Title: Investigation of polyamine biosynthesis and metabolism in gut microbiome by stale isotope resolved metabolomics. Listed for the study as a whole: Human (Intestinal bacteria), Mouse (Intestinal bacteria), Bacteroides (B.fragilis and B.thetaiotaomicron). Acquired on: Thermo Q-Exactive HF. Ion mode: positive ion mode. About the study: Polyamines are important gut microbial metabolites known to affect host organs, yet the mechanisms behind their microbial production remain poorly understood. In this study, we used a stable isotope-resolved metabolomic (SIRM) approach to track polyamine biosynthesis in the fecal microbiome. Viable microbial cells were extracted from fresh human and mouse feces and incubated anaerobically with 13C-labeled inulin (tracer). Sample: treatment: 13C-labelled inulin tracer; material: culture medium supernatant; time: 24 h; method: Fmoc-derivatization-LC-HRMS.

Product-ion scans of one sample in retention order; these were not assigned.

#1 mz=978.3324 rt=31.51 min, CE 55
high, 40-100%: [116.210	262.608]

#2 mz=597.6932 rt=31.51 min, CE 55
high, 40-100%: [58.644	97.258	112.497	114.487	400.367	463.616	551.589	572.722]

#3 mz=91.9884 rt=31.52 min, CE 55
high, 40-100%: [58.130	65.927	72.771	82.763]

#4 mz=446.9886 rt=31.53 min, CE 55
high, 40-100%: [53.068	59.679	59.820	63.140	64.996	80.186	92.579	108.398	112.960	138.371]

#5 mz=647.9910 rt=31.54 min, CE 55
high, 40-100%: [132.128	214.029	312.115	385.814]

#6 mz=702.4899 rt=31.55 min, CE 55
high, 40-100%: [111.084	146.887	303.713	312.982	439.710]

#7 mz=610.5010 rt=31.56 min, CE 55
high, 40-100%: [113.854	171.029	366.136	473.071	608.479]

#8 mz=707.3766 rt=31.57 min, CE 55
high, 40-100%: [63.589	71.821	79.891	91.234	93.368	154.414]

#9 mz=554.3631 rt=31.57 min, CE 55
high, 40-100%: [51.908	73.068	100.123	202.908	449.752	471.821	532.405]

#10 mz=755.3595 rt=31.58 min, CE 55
high, 40-100%: [121.041	128.007	141.108	542.221	593.261	733.299]

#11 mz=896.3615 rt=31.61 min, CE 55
high, 40-100%: [68.097	77.908	577.729	759.749]

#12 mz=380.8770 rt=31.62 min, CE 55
high, 40-100%: [261.123	293.210	329.186	363.297]

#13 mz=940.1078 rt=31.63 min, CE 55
high, 40-100%: [71.867	105.195	245.532	486.972	682.374]

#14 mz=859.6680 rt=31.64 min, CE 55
high, 40-100%: [65.034	94.907	166.879	268.090	289.843	306.345	357.326	454.708	481.934	731.708	755.200]

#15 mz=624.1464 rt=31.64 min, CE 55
high, 40-100%: [70.882	86.998	93.887	143.187	402.083	447.742]

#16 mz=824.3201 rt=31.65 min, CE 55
high, 40-100%: [241.934	324.083	350.902	391.653	461.450	530.599	532.557	593.484]

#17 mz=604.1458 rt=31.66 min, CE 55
high, 40-100%: [259.786	347.909	408.185	441.082	508.176	521.270]

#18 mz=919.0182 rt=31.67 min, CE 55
high, 40-100%: [64.021	178.194	255.829	354.747	367.281	789.518	884.881]

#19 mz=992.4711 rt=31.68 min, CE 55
high, 40-100%: [73.108	111.649	113.713	134.815	267.546	460.827	623.186]

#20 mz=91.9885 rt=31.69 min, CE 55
high, 40-100%: [53.878	54.801	59.404	61.640	62.363]

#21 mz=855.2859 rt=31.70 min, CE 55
high, 40-100%: [225.905	270.745	512.849	590.548]

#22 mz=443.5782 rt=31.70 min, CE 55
high, 40-100%: [52.907	126.068	135.136	254.155	303.217]

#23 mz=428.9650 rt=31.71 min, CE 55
high, 40-100%: [50.113	54.963	58.874	75.527	83.947	84.670	157.108	299.628]

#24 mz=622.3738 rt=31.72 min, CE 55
high, 40-100%: [51.215	52.213	73.045	209.696	222.261	541.422]

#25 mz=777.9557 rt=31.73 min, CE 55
high, 40-100%: [54.934	57.394	60.597	76.314	107.291	183.535	241.594	426.185	603.169]

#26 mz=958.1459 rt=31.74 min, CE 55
high, 40-100%: [78.889	172.035	283.944	384.935	532.520	655.507	824.016]

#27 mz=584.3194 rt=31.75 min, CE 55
high, 40-100%: [55.076	59.986	63.587	67.374	74.652	118.302	123.623	146.194	197.356	216.613]

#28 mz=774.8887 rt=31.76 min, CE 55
high, 40-100%: [146.818	211.172	269.285	690.556]

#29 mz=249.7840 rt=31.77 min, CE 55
high, 40-100%: [93.898	129.343	152.965]

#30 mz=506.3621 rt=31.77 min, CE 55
high, 40-100%: [51.841	71.219	94.471	105.357	175.341	189.488	214.717	437.299]

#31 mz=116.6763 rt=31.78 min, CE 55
high, 40-100%: [52.069	54.150	58.672	104.305]

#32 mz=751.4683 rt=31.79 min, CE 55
high, 40-100%: [54.084	85.941	122.837	129.016	200.967	369.260	427.064]

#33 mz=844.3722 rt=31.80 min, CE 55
high, 40-100%: [63.919	160.877	269.918	457.810	544.336	839.025]

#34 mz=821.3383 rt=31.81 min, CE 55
high, 40-100%: [128.849	131.015	180.827	444.008	495.043]

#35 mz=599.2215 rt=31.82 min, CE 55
high, 40-100%: [79.884	88.006	113.060	114.146]

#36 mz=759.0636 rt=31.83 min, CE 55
high, 40-100%: [55.076	66.045	111.938	192.767	595.738]

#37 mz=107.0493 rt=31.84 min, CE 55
high, 40-100%: [56.036	56.798	73.874	74.326	90.481	102.334	103.644]

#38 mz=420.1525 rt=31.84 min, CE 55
high, 40-100%: [54.396	57.585	63.993	71.208	94.222	96.100]

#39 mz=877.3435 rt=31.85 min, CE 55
high, 40-100%: [135.106	136.925	339.870	343.328	506.551	514.119]

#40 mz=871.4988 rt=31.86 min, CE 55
high, 40-100%: [71.531	72.637	96.691	135.625	157.575	225.881	428.482]

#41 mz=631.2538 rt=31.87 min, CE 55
high, 40-100%: [58.984	59.566	63.144	69.261	70.128	77.500	90.410	99.095	140.734	270.393	310.414	398.730]

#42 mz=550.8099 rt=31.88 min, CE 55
high, 40-100%: [63.005	147.141	279.195	316.872]

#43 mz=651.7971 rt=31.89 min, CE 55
high, 40-100%: [57.960	60.087	95.055	372.689	393.779	505.074]

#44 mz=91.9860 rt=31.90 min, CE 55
high, 40-100%: [54.134	80.680]

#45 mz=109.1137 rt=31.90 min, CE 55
high, 40-100%: [56.454	57.754	74.388	88.790]

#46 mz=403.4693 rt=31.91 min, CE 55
high, 40-100%: [175.908	177.012	178.198	240.731	368.347	372.442]

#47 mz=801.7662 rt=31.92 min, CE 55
high, 40-100%: [176.904	190.231	246.042	451.096]

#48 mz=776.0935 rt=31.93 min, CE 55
high, 40-100%: [212.867	285.106	474.431	770.466]

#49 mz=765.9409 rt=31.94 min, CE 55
high, 40-100%: [59.532	59.816	63.151	67.675	94.400	96.408	101.133	123.297	175.087	438.959]

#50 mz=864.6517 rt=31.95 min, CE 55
high, 40-100%: [138.066	176.992	316.129	579.001]

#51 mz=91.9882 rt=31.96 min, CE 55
high, 40-100%: [51.653	67.681	86.929]

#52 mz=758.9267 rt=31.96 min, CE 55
high, 40-100%: [90.888	106.883	194.947	198.252	615.470	643.794	698.680]

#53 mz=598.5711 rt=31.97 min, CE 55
high, 40-100%: [50.323	93.170	106.352	145.828	154.612	167.779]

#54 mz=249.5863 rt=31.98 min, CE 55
high, 40-100%: [61.105	69.663	72.807	84.402	98.927	190.541]

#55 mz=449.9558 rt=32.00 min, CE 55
high, 40-100%: [86.884	95.126	142.049	173.999	202.769	322.252	439.887]

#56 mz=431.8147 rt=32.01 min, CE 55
high, 40-100%: [91.988	246.049	247.031	328.396	336.991]
mid, 10-40%: [131.922]
